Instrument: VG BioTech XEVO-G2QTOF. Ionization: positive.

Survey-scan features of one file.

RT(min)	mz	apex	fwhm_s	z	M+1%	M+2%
4.62	127.038	1.0e3	3	-	-	-
4.62	269.138	6.6e2	1	-	-	-
4.62	451.246	1.2e3	2	-	-	-
4.62	286.638	9.5e2	2	2	42	-
4.62	366.175	1.7e3	3	-	-	-
4.62	169.086	1.3e3	4	-	-	-
4.62	209.117	7.4e2	3	-	-	-
4.62	956.414	7.4e2	0	-	-	-
4.62	551.232	5.7e2	1	-	-	-
4.62	423.253	1.4e3	2	1	28	-
4.62	231.050	1.1e3	2	-	-	-
4.62	957.435	5.9e2	2	-	-	-
4.63	423.200	6.6e2	1	-	-	-
4.63	295.118	1.2e3	2	-	-	-
4.63	313.128	1.2e3	2	-	-	-
4.63	611.304	7.3e2	1	-	-	-
4.63	572.281	1.0e3	1	-	-	-
4.63	573.276	5.5e2	1	-	-	-
4.64	423.259	1.3e3	1	-	-	-
4.64	611.292	7.3e2	1	-	-	-
4.64	459.289	6.2e2	1	-	-	-
4.64	572.267	1.6e3	4	-	-	-
4.64	810.356	7.8e2	2	1	46	38
4.64	794.343	6.5e2	1	-	-	-
4.65	101.096	1.2e3	3	-	-	-
4.65	594.315	1.2e3	1	-	-	-
4.65	573.272	7.5e2	3	-	-	-
4.65	785.435	1.8e3	2	-	-	-
4.65	459.295	1.4e3	2	1	23	-
4.65	407.296	1.6e3	3	1	33	-
4.66	567.226	1.4e3	5	-	-	-
4.66	347.057	1.3e3	3	-	-	-
4.66	605.369	1.1e3	3	-	-	-
4.66	441.289	7.0e2	1	-	-	-
4.66	397.129	6.7e2	1	-	-	-
4.66	947.505	8.2e2	1	-	-	-
4.66	948.483	6.3e2	2	-	-	-
4.66	443.300	6.1e2	1	-	-	-
4.66	623.382	5.9e2	3	-	-	-
4.66	329.248	1.9e3	4	1	29	-
4.66	83.086	1.9e3	3	1	8	-
4.66	325.114	9.8e2	2	-	-	-
4.66	206.092	9.7e2	3	-	-	-
4.66	311.237	1.7e3	4	-	-	-
4.66	576.301	9.9e2	2	1	37	15
4.66	441.283	8.6e2	1	-	-	-
4.66	786.432	7.1e2	2	-	-	-
4.66	397.135	7.1e2	3	-	-	-
4.66	347.259	6.3e2	3	-	-	-
4.67	947.483	1.3e3	2	-	-	-
4.67	175.149	9.5e2	4	-	-	-
4.67	411.325	6.6e2	1	-	-	-
4.67	583.218	6.1e2	1	-	-	-
4.67	329.252	1.4e3	1	-	-	-
4.67	565.214	1.2e3	2	-	-	-
4.67	441.292	1.0e3	1	-	-	-
4.67	453.256	8.2e2	1	-	-	-
4.67	583.230	5.9e2	4	-	-	-
4.68	325.110	1.0e3	2	-	-	-
4.68	933.509	8.3e2	3	-	-	-
4.68	425.270	5.8e2	2	-	-	-
4.68	267.176	5.6e2	3	-	-	-
4.71	365.143	1.4e3	3	1	29	-
4.71	409.166	8.8e2	3	-	-	-
4.71	441.300	9.3e2	3	-	-	-
4.71	342.655	9.1e2	3	-	-	-
4.71	143.070	8.9e2	3	-	-	-
4.71	351.159	6.0e2	2	-	-	-
4.71	453.264	1.2e3	3	1	39	-
4.71	435.253	1.0e3	4	-	-	-
4.71	569.237	7.3e2	4	-	-	-
4.71	719.323	2.1e3	4	1	38	24
4.71	552.241	1.6e3	2	1	37	-
4.71	735.308	8.2e2	3	-	-	-
4.72	125.095	7.1e2	2	-	-	-
4.72	123.116	5.9e2	3	-	-	-
4.72	755.334	2.1e3	4	1	24	-
4.72	147.117	7.6e2	4	-	-	-
4.72	165.127	6.0e2	3	-	-	-
4.72	408.260	5.7e2	4	-	-	-
4.72	567.235	1.8e3	3	-	-	-
4.72	351.154	6.9e2	1	2	39	-
4.72	552.249	9.7e2	1	1	26	-
4.72	381.132	5.7e2	4	-	-	-
4.73	350.151	1.2e3	3	-	-	-
4.73	735.323	7.5e2	5	-	-	-
4.73	575.283	6.8e2	1	-	-	-
4.74	458.212	1.6e3	2	1	28	-
4.74	856.601	1.0e3	2	2	56	-
4.74	856.352	9.2e2	3	2	83	-
4.74	574.287	1.5e3	2	1	50	-
4.74	721.325	5.7e2	2	-	-	-
4.74	495.158	9.1e2	1	-	-	-
4.74	421.186	1.6e3	3	1	30	-
4.74	133.101	1.3e3	3	1	15	-
4.75	549.219	8.8e2	2	1	24	-
4.75	856.611	6.6e2	1	-	-	-
4.75	425.310	6.1e2	1	-	-	-
4.75	607.371	1.4e3	2	-	-	-
4.75	421.275	1.3e3	4	1	33	-
